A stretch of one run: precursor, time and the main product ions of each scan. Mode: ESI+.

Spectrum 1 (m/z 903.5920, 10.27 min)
606.283:100 886.556:89 575.265:84 607.285:52 591.260:52 885.549:51 887.557:51 661.300:48 625.265:39 520.246:38 576.269:33 662.304:21 592.265:21 593.274:20 626.267:18 888.561:17 521.247:15 870.559:14 608.285:14 627.239:13 869.556:12 806.562:12

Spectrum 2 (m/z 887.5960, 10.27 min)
591.260:100 609.271:65 869.556:49 592.264:41 870.559:33 610.273:29 608.261:14 593.270:11 853.475:9 871.566:7 611.276:7 575.267:6 773.410:5 871.487:5 869.469:4 733.377:4 627.459:4 643.454:3 607.255:3 854.471:3 579.281:3 594.273:3

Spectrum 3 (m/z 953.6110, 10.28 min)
953.579:100 953.676:7 953.478:2 952.658:1 952.511:1

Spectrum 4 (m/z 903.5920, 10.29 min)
606.284:100 886.557:83 575.265:82 887.557:55 885.550:50 607.281:49 591.261:45 661.301:40 520.247:36 625.264:33 576.269:31 592.263:21 662.303:20 593.272:18 888.561:17 626.269:15 627.244:14 869.556:14 521.250:13 806.563:11 870.559:11 871.560:10

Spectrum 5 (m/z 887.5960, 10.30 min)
591.260:100 609.269:59 869.556:49 592.263:42 870.560:35 610.271:26 608.260:13 593.268:12 871.556:9 853.471:9 871.488:6 611.270:6 575.264:5 733.374:4 627.455:4 773.412:4 607.255:3 579.281:3 645.471:3 854.481:3 594.274:3 851.451:2

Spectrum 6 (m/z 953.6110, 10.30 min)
953.579:100 953.675:10 953.492:2 952.572:1 952.678:1 952.509:1 952.633:1

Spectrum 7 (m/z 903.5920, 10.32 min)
606.284:100 575.266:86 886.556:84 885.552:52 887.558:51 607.284:50 661.303:48 591.261:43 520.248:37 576.268:37 625.265:35 662.305:23 592.265:22 593.274:20 888.564:17 521.249:15 869.555:15 626.268:14 608.286:12 870.557:12 515.244:11

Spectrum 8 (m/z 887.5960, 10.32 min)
591.260:100 609.270:59 869.555:50 592.262:39 870.558:31 610.274:24 608.262:13 593.268:11 871.562:9 853.471:8 611.277:6 871.483:5 607.254:4 627.459:4 575.265:4 773.408:3 733.375:3 869.460:3 854.487:3 579.283:2 645.466:2 872.492:2

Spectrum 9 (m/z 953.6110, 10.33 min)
953.580:100 953.681:8 952.660:1 953.468:1 952.537:1 952.580:1

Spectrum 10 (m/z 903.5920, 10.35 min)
606.284:100 886.558:91 575.265:90 607.283:59 885.551:54 661.301:52 887.558:52 591.260:47 520.248:44 576.268:42 625.266:36 662.306:20 627.254:20 592.263:19 593.274:18 888.562:17 869.555:15 626.266:15 870.559:13 521.250:13 515.245:11

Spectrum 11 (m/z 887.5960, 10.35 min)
591.260:100 609.269:61 869.555:52 592.263:44 870.560:34 610.273:25 608.260:12 593.269:11 871.565:11 853.472:7 611.275:5 575.265:4 607.259:4 627.459:4 871.475:4 773.419:3 854.471:2 872.567:2 579.274:2 576.270:2 594.276:2 733.382:2

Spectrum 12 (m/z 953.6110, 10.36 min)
953.580:100 953.675:11 952.574:2 952.660:1 953.458:1 952.528:1 953.750:1 952.712:1

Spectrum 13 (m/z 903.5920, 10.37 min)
606.283:100 575.265:91 886.556:84 887.557:51 607.284:50 885.553:48 591.258:46 661.302:43 520.247:38 576.267:36 625.264:32 662.307:21 592.262:21 593.273:17 888.560:16 626.266:15 521.250:14 869.553:14 870.560:12 515.246:12 627.240:11 608.290:11

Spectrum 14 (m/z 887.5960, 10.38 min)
591.260:100 609.270:68 869.556:56 592.263:43 870.559:35 610.272:26 608.259:14 593.268:13 871.561:11 611.278:7 853.473:6 575.261:5 871.477:4 854.478:4 627.456:4 607.255:3 773.408:3 594.274:2 813.440:2 645.468:2 835.453:2 531.240:2

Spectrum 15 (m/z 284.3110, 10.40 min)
240.231:100

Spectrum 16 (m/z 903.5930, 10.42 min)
606.284:100 575.265:92 886.558:80 607.282:54 887.558:51 661.302:48 591.260:47 885.551:45 520.246:34 576.268:34 625.266:31 592.264:20 662.305:19 593.269:19 888.562:18 869.560:14 627.250:13 521.252:13 626.267:12 515.243:11 870.564:11

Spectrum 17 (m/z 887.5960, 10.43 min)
591.260:100 609.270:59 869.557:49 592.264:39 870.559:30 610.273:24 608.260:12 593.267:11 871.561:8 853.471:7 611.281:5 871.483:4 773.411:4 575.267:4 607.253:3 627.461:3 813.439:3 579.276:3 854.477:2 594.271:2 835.463:2 576.263:2

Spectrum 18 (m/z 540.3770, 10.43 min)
540.355:100 540.857:57 540.422:3 540.534:1 539.420:1 539.361:1 539.523:1 539.391:1 540.284:1

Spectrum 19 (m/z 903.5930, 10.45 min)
606.284:100 575.265:89 886.557:84 661.302:53 887.561:53 591.260:52 607.285:50 885.552:46 576.269:39 520.246:39 625.265:30 592.265:22 662.304:21 593.273:16 869.554:16 627.249:15 888.565:14 870.560:13 626.267:12 521.248:12 608.289:11 515.244:11

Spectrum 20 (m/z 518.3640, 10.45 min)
518.343:100 518.845:55 518.409:3 517.371:2 517.448:2 518.454:1

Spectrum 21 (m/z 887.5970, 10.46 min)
591.260:100 609.270:61 869.555:52 592.262:42 870.559:29 610.272:25 608.262:13 593.267:10 871.563:8 611.272:6 853.478:4 607.254:4 575.266:3 661.464:3 872.563:2 871.475:2 594.270:2 579.282:2 869.465:2

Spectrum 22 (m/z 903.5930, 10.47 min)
606.283:100 575.266:92 886.558:81 661.302:52 591.260:52 607.286:48 887.558:48 885.552:46 576.268:38 520.248:36 625.265:27 593.269:21 592.264:21 662.307:21 869.558:14 888.559:14 627.245:14 521.248:13 626.270:12 515.245:11 870.560:10 605.274:10

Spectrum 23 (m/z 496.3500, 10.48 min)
496.330:100 496.832:54 496.394:4 495.328:1 495.464:1

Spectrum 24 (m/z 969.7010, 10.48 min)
969.668:100 969.762:2 969.562:2

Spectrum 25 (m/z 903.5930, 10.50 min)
606.283:100 575.266:96 886.558:83 661.300:48 591.260:48 607.284:46 887.560:45 885.550:45 576.269:36 520.248:35 625.265:31 662.305:20 592.262:18 593.271:18 888.564:15 869.555:14 521.249:14 627.247:12 515.243:12 626.269:10

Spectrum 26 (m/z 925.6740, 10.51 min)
925.642:100 925.732:3 925.541:2

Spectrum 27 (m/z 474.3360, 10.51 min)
363.171:100

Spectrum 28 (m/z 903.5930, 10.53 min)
575.266:100 606.283:95 886.558:78 887.558:52 661.301:51 607.283:48 591.259:46 885.552:40 576.269:35 520.247:35 625.264:25 662.304:23 592.264:20 593.269:16 888.562:15 521.250:15 627.248:14 869.557:14 515.243:13 870.557:12 608.284:11 626.267:10

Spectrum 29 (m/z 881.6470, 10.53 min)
607.256:100

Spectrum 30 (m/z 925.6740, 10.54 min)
839.580:100 839.639:97 908.537:83 806.567:78 907.527:75 840.591:74

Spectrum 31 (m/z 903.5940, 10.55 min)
606.283:100 575.264:97 886.558:77 661.301:54 591.260:51 887.558:49 885.551:47 607.283:46 576.269:44 520.248:37 625.264:29 662.305:23 592.262:22 593.271:17 888.561:16 627.248:15 869.556:14 521.249:12 515.244:12 626.267:12 870.559:11 608.287:11

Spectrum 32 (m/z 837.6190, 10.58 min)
837.591:100 837.676:3 837.512:1

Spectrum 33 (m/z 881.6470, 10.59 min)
607.257:100 799.530:50 795.565:45 867.454:30 591.258:24 641.432:23 796.560:20 800.536:18

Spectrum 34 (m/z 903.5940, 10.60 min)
606.283:100 575.265:99 886.557:81 661.301:57 591.260:50 607.282:47 885.551:45 887.558:45 576.268:44 520.247:37 625.267:23 662.305:23 592.263:22 593.271:18 888.562:16 869.558:15 521.251:12 515.246:12 608.285:11 870.556:10 627.251:10

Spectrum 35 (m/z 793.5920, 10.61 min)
793.564:100 793.648:3 793.480:1

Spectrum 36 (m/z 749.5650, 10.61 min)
749.538:100 749.621:3 749.464:1

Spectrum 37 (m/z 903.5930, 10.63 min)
606.284:100 575.266:96 886.557:78 661.302:59 887.559:52 591.261:49 607.286:46 885.552:43 576.268:42 520.247:38 662.305:27 625.266:23 592.265:22 593.272:19 888.558:16 521.252:15 870.559:14 869.556:13 627.249:12 515.244:12 608.284:10 626.266:10

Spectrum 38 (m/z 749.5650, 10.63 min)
749.539:100 749.620:3 749.456:1 748.577:1

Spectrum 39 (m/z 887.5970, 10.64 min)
591.260:100 609.271:65 869.556:50 592.264:43 870.559:33 610.273:25 608.260:13 593.267:11 871.562:10 611.277:6 607.255:4 575.267:2 661.464:2

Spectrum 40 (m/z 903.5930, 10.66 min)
606.284:100 575.266:99 886.557:87 661.301:60 591.261:49 607.283:48 887.557:46 576.269:46 885.550:44 520.247:36 662.302:26 625.265:22 592.263:21 593.270:18 888.557:16 869.552:15 870.558:14 627.246:13 515.243:13 521.249:12 608.288:11

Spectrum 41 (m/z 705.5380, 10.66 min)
663.456:100

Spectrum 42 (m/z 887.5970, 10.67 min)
591.261:100 609.271:60 869.556:48 592.263:42 870.559:31 610.274:25 608.261:11 593.266:11 871.562:10 611.274:6 661.464:3 607.254:3 872.568:2 575.267:2

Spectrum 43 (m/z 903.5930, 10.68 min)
575.265:100 606.284:93 886.557:78 661.302:58 887.560:48 591.260:46 607.283:43 576.268:42 885.551:39 520.246:36 662.305:27 592.265:21 625.267:20 593.272:17 888.561:16 869.555:15 521.249:13 627.247:12 515.245:12 870.560:11 577.270:9 871.549:9

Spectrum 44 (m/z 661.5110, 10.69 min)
607.391:100 551.328:62 608.396:31 552.331:17

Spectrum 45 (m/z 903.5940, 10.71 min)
575.266:100 606.284:95 886.559:77 661.303:58 591.261:51 887.559:46 885.551:43 607.284:41 576.269:41 520.247:37 662.305:24 592.265:20 625.264:18 593.274:15 888.559:14 515.246:14 869.556:13 870.561:12 521.249:11 608.289:11 871.551:10 627.247:10

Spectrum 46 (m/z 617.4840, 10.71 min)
617.460:100 617.532:3 617.387:1 617.139:1

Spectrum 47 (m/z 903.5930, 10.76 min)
575.266:100 606.283:85 886.558:72 661.301:61 591.261:50 887.559:43 576.269:40 607.284:38 885.552:37 520.246:31 662.304:27 592.264:21 625.265:19 593.271:17 869.556:14 888.558:14 870.560:13 515.245:11 521.249:11 627.250:10 608.288:10

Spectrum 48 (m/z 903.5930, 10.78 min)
575.265:100 606.283:80 886.558:64 661.302:62 591.260:52 887.559:42 576.269:40 885.551:39 607.283:36 520.247:31 662.305:25 592.264:22 625.265:19 593.274:18 869.558:16 888.560:14 870.557:12 871.548:12 627.246:12 521.250:11 515.243:10 577.272:10

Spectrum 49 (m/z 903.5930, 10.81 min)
575.266:100 606.284:79 886.557:66 661.302:63 591.260:52 576.268:42 887.558:40 885.551:38 607.285:34 520.248:30 662.304:27 592.263:22 625.266:18 593.271:17 869.555:17 870.559:13 627.248:12 888.560:12 515.245:12 521.249:11 871.550:10 626.268:9

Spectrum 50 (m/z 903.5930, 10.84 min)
575.266:100 606.283:75 886.557:65 661.302:61 591.259:47 576.268:43 887.558:39 607.286:33 885.552:31 520.247:28 662.305:27 592.263:21 869.556:17 593.271:17 625.264:15 888.562:15 870.559:11 515.244:11 627.250:11 521.252:10 871.556:9 577.272:8

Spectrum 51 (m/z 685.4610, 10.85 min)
429.088:100 430.088:81 431.086:60 355.070:46 341.019:29 221.084:26 356.072:24 343.014:22 432.091:18 357.067:17 342.018:16 281.052:12 295.106:12 222.086:11 207.033:9 666.632:8 133.087:8 297.100:7 311.298:6 89.060:6

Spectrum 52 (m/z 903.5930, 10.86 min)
575.265:100 606.282:69 661.300:62 886.557:56 591.260:46 576.268:40 887.558:36 885.551:34 607.285:31 662.304:29 520.247:27 592.264:20 869.554:17 593.268:17 625.266:15 870.557:13 888.558:12 515.243:11 627.248:10 521.249:10 577.271:9

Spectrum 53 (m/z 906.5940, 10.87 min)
904.562:100 888.557:94 887.546:69 627.243:65 577.271:58 576.268:51 608.289:48 663.302:37 628.249:36 662.304:34 593.266:32 607.286:28 889.569:27 592.264:24 521.250:20 629.252:19 594.268:18 606.280:18 871.565:18 575.266:18 631.250:16 821.597:14

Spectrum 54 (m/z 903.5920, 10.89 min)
575.265:100 606.283:64 661.301:63 886.558:57 591.260:45 576.269:44 887.559:33 885.551:31 662.305:29 607.285:28 520.247:26 592.263:21 869.555:16 593.270:16 625.262:15 870.558:13 888.561:12 627.250:10 515.244:9 871.548:9 577.271:9 521.249:8

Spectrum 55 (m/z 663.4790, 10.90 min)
607.391:100 551.328:68 608.395:43 552.331:25 495.265:19 609.402:8 496.266:7 429.091:6 341.018:4 553.344:2 355.068:2 646.621:2 553.318:2 610.408:1 133.086:1 311.299:1 221.083:1 497.272:1 475.009:1

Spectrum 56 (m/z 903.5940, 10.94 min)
575.265:100 661.301:69 606.283:52 886.557:47 576.267:41 591.260:41 662.303:28 887.555:28 885.549:28 607.284:21 520.247:19 592.263:18 869.553:17 593.270:14 625.264:13 870.558:13 871.548:11 515.244:11 888.551:9 627.245:9 577.270:9 521.249:7

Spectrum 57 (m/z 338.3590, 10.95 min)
256.264:100 257.267:19 298.308:3 256.309:2 258.271:2

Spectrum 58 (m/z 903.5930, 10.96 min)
575.265:100 661.302:67 591.260:43 886.559:42 606.283:41 576.269:40 662.305:31 887.560:28 885.551:27 607.285:19 592.263:17 869.556:17 520.247:17 870.560:14 625.266:14 593.271:13 871.550:11 515.244:10 888.558:9 627.248:9 577.272:9 663.308:6

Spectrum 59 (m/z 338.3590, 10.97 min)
256.264:100 257.267:18 298.314:3 258.272:2 256.310:2 83.086:1

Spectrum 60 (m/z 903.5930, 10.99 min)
575.266:100 661.302:69 591.260:41 576.269:41 886.557:37 606.283:35 662.305:32 885.551:25 887.554:23 869.557:19 592.263:17 607.283:16 870.560:15 593.272:14 520.246:13 625.266:13 871.548:10 515.244:10 627.244:8 577.272:8 888.555:8 663.308:7

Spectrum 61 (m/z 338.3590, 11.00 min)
256.264:100 257.268:18 298.310:6 83.087:3 258.269:2

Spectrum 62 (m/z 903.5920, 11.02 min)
575.266:100 661.302:75 591.260:43 576.268:41 886.557:34 662.305:33 606.284:26 887.557:23 885.550:22 869.556:18 592.263:18 625.264:13 593.270:13 870.559:13 607.284:13 871.548:11 520.247:11 627.248:10 577.272:9 515.244:9 663.307:8 888.556:8

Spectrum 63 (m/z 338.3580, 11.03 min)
256.264:100 257.267:18 298.310:7 303.305:3 321.315:3 83.085:2 97.103:2 111.117:2 281.050:2 109.102:2 301.080:1 299.310:1 258.271:1

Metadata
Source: Camellia sinensis
Material: green tea
Title: Interlaboratory Comparison of Untargeted Mass Spectrometry Data Uncovers Underlying Causes for Variability
